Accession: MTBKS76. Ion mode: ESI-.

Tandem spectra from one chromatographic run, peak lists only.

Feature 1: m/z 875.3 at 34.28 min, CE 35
<moz>625.6 668.1 709.9 727.9 810.4 828.2 828.9</moz>
<relInt>0.05 0.12 0.23 1.00 0.02 0.14 0.77</relInt>

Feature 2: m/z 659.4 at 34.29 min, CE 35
<moz>599.3 600.3 613.0</moz>
<relInt>1.00 0.31 0.02</relInt>

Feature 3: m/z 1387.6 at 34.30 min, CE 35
<moz>913.2 1182.5 1223.4 1226.8 1253.4 1255.1 1256.1 1300.3 1317.9 1336.6 1339.5 1346.4 1347.4 1348.5 1349.5 1355.0 1357.8 1365.5 1366.4 1367.3 1368.3 1386.0</moz>
<relInt>0.02 0.02 0.06 0.04 0.03 0.06 0.08 0.02 0.02 0.03 0.03 1.00 0.41 0.58 0.12 0.04 0.05 0.11 0.10 0.29 0.15 0.03</relInt>

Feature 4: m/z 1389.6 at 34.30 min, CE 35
<moz>930.5 931.2 933.2 1047.1 1065.4 1225.7 1226.5 1227.5 1228.6 1255.0 1256.0 1257.4 1287.2 1325.3 1341.6 1348.3 1350.7 1358.0 1367.3 1368.3 1369.6 1370.5</moz>
<relInt>0.09 0.07 0.10 0.33 0.28 0.16 0.14 0.31 0.16 0.11 0.16 0.11 0.12 0.10 0.17 0.39 0.09 0.08 1.00 0.28 0.55 0.11</relInt>

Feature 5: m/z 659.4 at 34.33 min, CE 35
<moz>590.7 591.9 599.4 600.3</moz>
<relInt>0.03 0.02 1.00 0.38</relInt>

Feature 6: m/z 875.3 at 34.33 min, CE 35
<moz>625.9 668.1 710.0 727.8 827.2 828.8</moz>
<relInt>0.06 0.11 0.25 1.00 0.02 0.91</relInt>

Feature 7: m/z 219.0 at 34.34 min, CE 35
<moz>160.9 162.0 173.0 175.0</moz>
<relInt>1.00 0.07 0.02 0.03</relInt>

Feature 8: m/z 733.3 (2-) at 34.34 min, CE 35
<moz>687.3 710.1 1375.3 1376.5</moz>
<relInt>0.45 1.00 0.10 0.02</relInt>

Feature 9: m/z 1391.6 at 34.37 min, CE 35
<moz>934.2 1007.3 1047.2 1048.7 1049.6 1050.5 1065.2 1065.9 1066.6 1226.8 1256.3 1258.6 1292.5 1306.0 1320.0 1343.5 1350.6 1353.5 1369.2 1370.3 1371.6 1372.6</moz>
<relInt>0.23 0.13 0.72 0.18 0.22 0.12 0.73 0.16 0.23 0.53 0.22 0.39 0.14 0.22 0.17 0.24 0.12 0.27 0.91 1.00 0.29 0.26</relInt>

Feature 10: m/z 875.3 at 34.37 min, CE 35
<moz>625.8 668.1 710.0 727.9 827.5 828.7</moz>
<relInt>0.05 0.11 0.24 1.00 0.04 0.90</relInt>

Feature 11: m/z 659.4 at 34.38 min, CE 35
<moz>589.8 599.3 600.3 612.9</moz>
<relInt>0.02 1.00 0.30 0.03</relInt>

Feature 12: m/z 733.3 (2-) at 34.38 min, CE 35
<moz>687.3 710.1 1375.4 1376.6</moz>
<relInt>0.41 1.00 0.08 0.02</relInt>

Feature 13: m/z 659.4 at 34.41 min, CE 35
<moz>589.8 599.3 600.3 613.5</moz>
<relInt>0.03 1.00 0.38 0.02</relInt>

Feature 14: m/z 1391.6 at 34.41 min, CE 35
<moz>700.1 885.3 933.3 1047.3 1048.4 1065.4 1067.4 1227.5 1229.3 1230.1 1257.2 1258.4 1324.8 1343.6 1354.6 1363.9 1368.3 1369.4 1370.4 1372.3 1373.1 1375.1</moz>
<relInt>0.12 0.13 0.29 0.67 0.46 0.86 0.13 0.43 0.44 0.10 0.12 0.35 0.12 0.27 0.20 0.24 0.70 1.00 0.62 0.15 0.17 0.12</relInt>

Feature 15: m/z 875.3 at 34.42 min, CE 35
<moz>625.8 668.0 709.5 710.2 727.8 827.4 828.7</moz>
<relInt>0.04 0.07 0.03 0.22 1.00 0.03 0.86</relInt>

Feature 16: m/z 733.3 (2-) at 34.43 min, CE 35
<moz>687.3 710.2 1375.3 1376.4</moz>
<relInt>0.48 1.00 0.07 0.03</relInt>

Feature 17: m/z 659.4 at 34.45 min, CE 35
<moz>590.1 599.3 600.5 613.3</moz>
<relInt>0.03 1.00 0.31 0.03</relInt>

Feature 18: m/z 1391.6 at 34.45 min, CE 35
<moz>934.5 1047.1 1047.8 1048.4 1065.4 1066.6 1067.3 1080.2 1227.8 1228.4 1229.6 1230.5 1257.5 1258.5 1259.4 1342.7 1343.7 1354.2 1368.3 1369.3 1370.4 1373.3</moz>
<relInt>0.37 0.48 0.35 0.24 0.97 0.21 0.19 0.21 0.49 0.24 0.23 0.31 1.00 0.28 0.39 0.27 0.32 0.38 0.95 0.86 0.82 0.20</relInt>

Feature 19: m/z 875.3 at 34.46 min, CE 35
<moz>625.7 668.2 709.9 727.8 828.3 828.9</moz>
<relInt>0.04 0.08 0.20 1.00 0.20 0.61</relInt>

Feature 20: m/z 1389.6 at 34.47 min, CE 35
<moz>931.5 1047.5 1063.7 1065.3 1169.0 1184.3 1225.3 1226.3 1227.2 1254.5 1255.5 1256.5 1258.5 1343.5 1348.4 1350.4 1359.0 1361.2 1367.5 1368.4 1369.5 1370.5</moz>
<relInt>0.30 0.73 0.21 0.37 0.21 0.16 0.17 0.22 0.48 0.17 0.70 0.34 0.41 0.14 0.43 0.48 0.22 0.22 0.88 0.65 0.57 1.00</relInt>

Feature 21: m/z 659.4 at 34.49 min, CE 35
<moz>590.0 599.4 600.4</moz>
<relInt>0.04 1.00 0.34</relInt>

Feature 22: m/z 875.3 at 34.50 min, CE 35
<moz>625.7 668.2 710.0 727.2 727.9 810.5 828.1 828.8</moz>
<relInt>0.05 0.12 0.28 0.15 1.00 0.02 0.09 0.92</relInt>

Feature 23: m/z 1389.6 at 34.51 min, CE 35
<moz>933.0 1044.2 1047.6 1065.0 1065.6 1094.4 1095.8 1225.7 1226.6 1227.5 1228.6 1257.4 1321.4 1348.4 1349.9 1351.0 1367.7 1368.5 1369.5 1370.7 1371.7 1372.7</moz>
<relInt>0.39 0.15 0.37 0.14 0.33 0.12 0.10 0.15 0.16 0.27 0.22 0.27 0.12 0.52 0.31 0.23 1.00 0.32 0.74 0.18 0.15 0.21</relInt>

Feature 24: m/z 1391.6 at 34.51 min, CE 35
<moz>932.7 1047.2 1048.1 1049.1 1065.4 1067.3 1095.7 1129.4 1216.6 1226.6 1227.5 1229.4 1230.6 1241.2 1255.3 1256.3 1257.3 1258.5 1259.6 1356.2 1368.5 1369.6</moz>
<relInt>0.19 1.00 0.17 0.29 0.79 0.23 0.20 0.26 0.26 0.64 0.83 0.77 0.24 0.19 0.38 0.17 0.93 0.38 0.28 0.24 1.00 0.37</relInt>

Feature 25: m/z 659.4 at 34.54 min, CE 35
<moz>599.3 600.3 613.1</moz>
<relInt>1.00 0.34 0.03</relInt>

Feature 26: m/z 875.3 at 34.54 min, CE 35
<moz>625.7 668.2 710.1 727.8 828.7</moz>
<relInt>0.06 0.08 0.19 1.00 0.83</relInt>

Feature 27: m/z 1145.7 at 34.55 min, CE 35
<moz>631.1 857.6 874.0 897.0 986.0 1022.9 1033.4 1041.3 1050.2 1057.1 1074.0 1081.4 1097.7 1098.8 1099.5 1100.7 1107.5 1114.0 1125.6 1126.2 1127.3</moz>
<relInt>0.03 0.04 0.03 0.04 0.02 0.06 0.06 1.00 0.04 0.02 0.03 0.10 0.09 0.35 0.03 0.03 0.03 0.02 0.07 0.04 0.03</relInt>

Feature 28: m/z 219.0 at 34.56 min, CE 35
<moz>160.9 161.8 172.8 174.9</moz>
<relInt>1.00 0.06 0.02 0.03</relInt>

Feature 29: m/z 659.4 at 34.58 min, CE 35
<moz>589.8 599.3 600.3 613.2</moz>
<relInt>0.02 1.00 0.34 0.02</relInt>

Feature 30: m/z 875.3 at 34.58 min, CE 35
<moz>625.8 668.1 709.5 710.1 727.8 810.6 828.2 828.9</moz>
<relInt>0.07 0.11 0.03 0.25 1.00 0.02 0.21 0.69</relInt>

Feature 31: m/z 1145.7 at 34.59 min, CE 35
<moz>445.0 688.1 857.3 893.8 946.6 970.2 982.2 986.8 1016.1 1041.0 1048.4 1064.1 1078.0 1081.5 1097.7 1098.7 1099.5 1100.4 1101.7 1106.5 1124.7 1139.7</moz>
<relInt>0.05 0.04 0.05 0.04 0.08 0.07 0.04 0.05 0.07 1.00 0.12 0.08 0.05 0.05 0.21 0.55 0.16 0.09 0.16 0.08 0.04 0.08</relInt>

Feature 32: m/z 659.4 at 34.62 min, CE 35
<moz>590.7 599.3 600.3 613.3</moz>
<relInt>0.02 1.00 0.36 0.03</relInt>

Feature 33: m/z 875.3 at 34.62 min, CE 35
<moz>625.8 668.2 710.0 727.9 828.1 828.7</moz>
<relInt>0.06 0.11 0.25 1.00 0.14 0.67</relInt>

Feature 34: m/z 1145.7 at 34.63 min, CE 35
<moz>795.5 834.9 838.8 857.4 913.0 940.9 1013.1 1022.9 1030.9 1040.7 1041.3 1081.3 1097.2 1098.5 1099.4 1100.1 1101.6 1102.8 1106.4 1115.8 1117.3 1123.4</moz>
<relInt>0.06 0.06 0.10 0.07 0.05 0.04 0.05 0.11 0.08 0.20 1.00 0.21 0.07 0.86 0.14 0.10 0.07 0.09 0.05 0.11 0.04 0.09</relInt>

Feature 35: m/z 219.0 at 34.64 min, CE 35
<moz>160.8 161.9 172.9 175.0</moz>
<relInt>1.00 0.06 0.02 0.04</relInt>

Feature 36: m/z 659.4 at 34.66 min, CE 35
<moz>590.0 599.3 600.3 613.1</moz>
<relInt>0.03 1.00 0.34 0.02</relInt>

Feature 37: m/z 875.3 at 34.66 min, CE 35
<moz>625.7 668.2 709.5 710.1 727.2 728.0 828.7</moz>
<relInt>0.06 0.07 0.03 0.22 0.08 1.00 0.82</relInt>

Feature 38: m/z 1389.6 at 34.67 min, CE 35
<moz>931.4 933.3 1047.2 1063.9 1065.6 1225.3 1226.5 1227.5 1228.4 1231.5 1254.6 1256.0 1321.9 1348.4 1349.5 1350.4 1351.5 1367.3 1368.2 1369.3 1370.2 1371.3</moz>
<relInt>0.06 0.06 0.07 0.05 0.09 0.51 0.13 0.28 0.06 0.05 0.06 0.09 0.07 1.00 0.61 0.59 0.11 0.21 0.18 0.35 0.07 0.06</relInt>

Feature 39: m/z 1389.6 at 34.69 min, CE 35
<moz>932.4 933.5 1047.4 1063.3 1065.6 1225.3 1226.4 1227.5 1254.6 1255.3 1257.4 1258.6 1343.2 1348.4 1349.6 1350.4 1351.5 1352.7 1367.3 1368.3 1369.4 1370.5</moz>
<relInt>0.05 0.05 0.05 0.04 0.02 0.21 0.06 0.03 0.03 0.05 0.05 0.03 0.02 1.00 0.24 0.28 0.19 0.04 0.23 0.22 0.13 0.07</relInt>

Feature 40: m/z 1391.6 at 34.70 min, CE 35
<moz>933.4 934.3 1047.4 1065.4 1066.6 1098.3 1226.5 1227.5 1228.5 1229.7 1257.4 1259.4 1343.7 1350.3 1352.4 1358.8 1367.8 1368.6 1369.6 1370.5 1371.4 1372.4</moz>
<relInt>0.17 0.17 0.23 0.15 0.13 0.15 0.18 0.41 0.46 0.51 0.19 0.17 0.17 0.53 0.39 0.27 0.18 0.90 1.00 0.61 0.61 0.24</relInt>

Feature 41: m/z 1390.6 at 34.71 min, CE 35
<moz>933.1 1047.2 1065.7 1225.4 1226.5 1227.5 1228.5 1255.2 1256.2 1257.3 1259.5 1310.8 1343.3 1349.4 1350.5 1351.5 1352.5 1367.4 1368.4 1369.5 1370.3 1371.5</moz>
<relInt>0.09 0.08 0.11 0.44 0.39 0.35 0.13 0.21 0.08 0.11 0.12 0.08 0.10 1.00 0.21 0.78 0.15 0.86 0.54 0.66 0.34 0.42</relInt>

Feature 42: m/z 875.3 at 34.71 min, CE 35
<moz>625.7 668.1 709.9 727.8 828.2 828.8</moz>
<relInt>0.05 0.11 0.21 1.00 0.14 0.59</relInt>

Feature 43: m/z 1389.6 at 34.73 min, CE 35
<moz>932.9 1065.1 1224.7 1225.5 1226.5 1227.4 1228.4 1254.5 1255.4 1256.8 1257.9 1348.4 1349.4 1350.3 1351.5 1352.5 1366.9 1367.6 1368.5 1369.4 1370.4</moz>
<relInt>0.04 0.02 0.05 0.12 0.06 0.07 0.03 0.02 0.03 0.05 0.04 1.00 0.43 0.51 0.09 0.05 0.04 0.22 0.20 0.20 0.05</relInt>

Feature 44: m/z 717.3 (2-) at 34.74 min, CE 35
<moz>662.5 671.1 671.8 693.0 694.2 1343.3 1344.4</moz>
<relInt>0.03 0.44 0.17 0.04 1.00 0.85 0.28</relInt>

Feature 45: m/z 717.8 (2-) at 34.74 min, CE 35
<moz>662.3 671.1 671.9 693.2 694.0 694.7 1343.4 1344.4 1345.5</moz>
<relInt>0.02 0.50 0.41 0.08 1.00 0.64 0.92 0.55 0.22</relInt>

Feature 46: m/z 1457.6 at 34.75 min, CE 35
<moz>1343.4 1344.4 1365.3 1366.4 1367.4 1389.5 1396.3 1409.9 1418.9 1420.2 1422.9</moz>
<relInt>1.00 0.12 0.06 0.04 0.03 0.04 0.04 0.04 0.02 0.02 0.02</relInt>

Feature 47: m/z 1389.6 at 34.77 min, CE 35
<moz>932.7 1224.3 1225.5 1226.4 1227.3 1228.3 1256.6 1343.5 1348.4 1349.4 1350.4 1351.4 1366.7 1367.5 1368.5 1369.5 1370.4</moz>
<relInt>0.05 0.09 0.13 0.07 0.08 0.04 0.02 0.02 1.00 0.39 0.55 0.09 0.04 0.21 0.32 0.23 0.10</relInt>

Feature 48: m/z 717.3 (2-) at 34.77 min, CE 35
<moz>662.5 671.1 671.8 692.1 692.9 694.1 1342.8 1343.4 1344.3</moz>
<relInt>0.06 0.56 0.17 0.02 0.02 1.00 0.03 0.81 0.25</relInt>

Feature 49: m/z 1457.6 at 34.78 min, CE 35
<moz>1211.8 1213.2 1343.4 1344.4 1366.5 1367.5 1398.4</moz>
<relInt>0.04 0.03 1.00 0.13 0.04 0.04 0.02</relInt>

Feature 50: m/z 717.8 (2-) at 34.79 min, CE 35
<moz>662.5 671.4 672.2 693.7 694.3 695.2 1343.4 1344.3 1345.5</moz>
<relInt>0.04 0.60 0.07 0.05 1.00 0.12 0.68 0.39 0.20</relInt>

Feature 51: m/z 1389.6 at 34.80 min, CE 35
<moz>931.4 932.4 934.2 1000.5 1224.8 1225.4 1226.3 1227.5 1228.5 1255.3 1257.5 1343.6 1348.4 1349.5 1350.5 1351.6 1352.5 1367.4 1368.4 1369.4 1370.3 1371.7</moz>
<relInt>0.08 0.04 0.05 0.02 0.04 0.04 0.09 0.13 0.03 0.06 0.04 0.04 1.00 0.41 0.46 0.11 0.03 0.23 0.17 0.32 0.13 0.03</relInt>

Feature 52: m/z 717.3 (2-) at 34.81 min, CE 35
<moz>662.4 671.1 671.9 692.5 694.1 694.7 1325.4 1343.4 1344.5</moz>
<relInt>0.05 0.52 0.16 0.03 1.00 0.19 0.02 0.91 0.30</relInt>

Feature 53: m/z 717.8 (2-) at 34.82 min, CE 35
<moz>671.1 672.0 693.5 694.3 695.2 1343.3 1344.4 1345.4</moz>
<relInt>0.30 0.36 0.04 1.00 0.11 0.59 0.32 0.18</relInt>

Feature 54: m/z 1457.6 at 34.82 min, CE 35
<moz>1211.2 1212.2 1213.5 1233.2 1233.9 1235.0 1343.4 1344.5 1346.3 1365.6 1409.2 1410.2</moz>
<relInt>0.04 0.03 0.04 0.03 0.03 0.04 1.00 0.12 0.02 0.04 0.04 0.03</relInt>

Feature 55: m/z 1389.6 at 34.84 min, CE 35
<moz>932.6 933.4 934.4 995.7 1224.3 1225.3 1226.3 1227.3 1228.4 1254.5 1256.6 1258.7 1339.5 1343.3 1348.4 1349.5 1350.4 1351.5 1367.3 1368.5 1369.3 1370.4</moz>
<relInt>0.03 0.04 0.02 0.02 0.04 0.08 0.04 0.07 0.03 0.03 0.06 0.04 0.02 0.04 1.00 0.28 0.39 0.08 0.32 0.22 0.39 0.13</relInt>

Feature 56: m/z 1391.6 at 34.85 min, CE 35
<moz>934.4 935.3 1047.2 1095.3 1226.3 1227.3 1228.4 1229.3 1256.4 1257.7 1258.5 1260.3 1332.8 1350.4 1353.3 1354.2 1355.3 1368.5 1369.4 1370.4 1371.5 1372.6</moz>
<relInt>0.09 0.08 0.15 0.07 0.20 0.51 0.21 0.09 0.07 0.06 0.07 0.08 0.07 0.39 0.07 0.06 0.11 0.48 1.00 0.48 0.25 0.12</relInt>

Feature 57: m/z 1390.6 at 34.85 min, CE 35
<moz>935.5 1047.3 1065.4 1208.6 1225.5 1226.3 1227.5 1228.3 1229.5 1257.4 1343.6 1344.5 1349.2 1350.6 1351.5 1352.3 1353.4 1367.4 1368.5 1369.4 1370.5 1371.5</moz>
<relInt>0.14 0.12 0.08 0.08 0.28 0.11 0.56 0.45 0.17 0.14 0.15 0.07 1.00 0.20 0.46 0.09 0.08 0.43 0.56 0.83 0.58 0.33</relInt>

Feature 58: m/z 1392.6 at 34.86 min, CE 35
<moz>933.5 934.3 935.4 1065.5 1227.4 1228.4 1230.4 1258.6 1259.5 1260.7 1261.5 1343.6 1351.5 1353.6 1355.2 1356.4 1368.7 1369.4 1370.5 1371.6 1372.6 1373.5</moz>
<relInt>0.07 0.09 0.13 0.11 0.10 0.28 0.15 0.06 0.11 0.07 0.12 0.04 0.14 0.12 0.21 0.10 0.11 1.00 0.65 0.38 0.36 0.05</relInt>

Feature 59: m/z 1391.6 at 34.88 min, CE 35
<moz>934.6 1047.4 1067.6 1095.2 1226.3 1227.5 1228.5 1229.4 1230.5 1257.5 1326.2 1343.2 1344.1 1350.7 1353.4 1355.6 1367.6 1368.5 1369.5 1370.6 1371.5 1372.2</moz>
<relInt>0.06 0.07 0.09 0.05 0.07 0.32 0.13 0.16 0.06 0.12 0.06 0.09 0.09 0.08 0.26 0.06 0.17 0.12 1.00 0.47 0.13 0.06</relInt>

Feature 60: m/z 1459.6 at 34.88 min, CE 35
<moz>1212.4 1213.3 1214.3 1215.4 1235.4 1236.5 1343.4 1344.5 1345.4 1346.4 1365.4 1366.4 1367.5 1369.6 1391.8 1411.0 1412.1 1415.2 1425.4 1428.7 1434.1 1434.9</moz>
<relInt>0.07 0.08 0.10 0.03 0.06 0.09 0.41 0.45 1.00 0.09 0.23 0.15 0.06 0.04 0.03 0.40 0.12 0.04 0.02 0.04 0.02 0.02</relInt>

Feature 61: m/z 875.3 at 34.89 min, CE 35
<moz>625.9 668.1 710.1 727.4 728.0 828.8</moz>
<relInt>0.06 0.09 0.24 0.23 0.93 1.00</relInt>

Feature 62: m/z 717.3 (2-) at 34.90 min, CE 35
<moz>649.2 662.6 671.1 671.9 694.2 1343.4 1344.4 1345.4</moz>
<relInt>0.04 0.02 0.40 0.25 1.00 0.70 0.31 0.10</relInt>

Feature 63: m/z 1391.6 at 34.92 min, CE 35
<moz>571.5 935.4 1047.4 1048.5 1064.3 1226.4 1227.6 1228.6 1257.3 1258.0 1323.5 1343.3 1345.4 1346.6 1351.7 1353.4 1354.4 1355.4 1368.6 1369.5 1370.5 1371.6</moz>
<relInt>0.07 0.05 0.05 0.06 0.08 0.06 0.32 0.17 0.11 0.06 0.06 0.06 0.07 0.09 0.08 0.62 0.34 0.11 0.25 1.00 0.69 0.09</relInt>
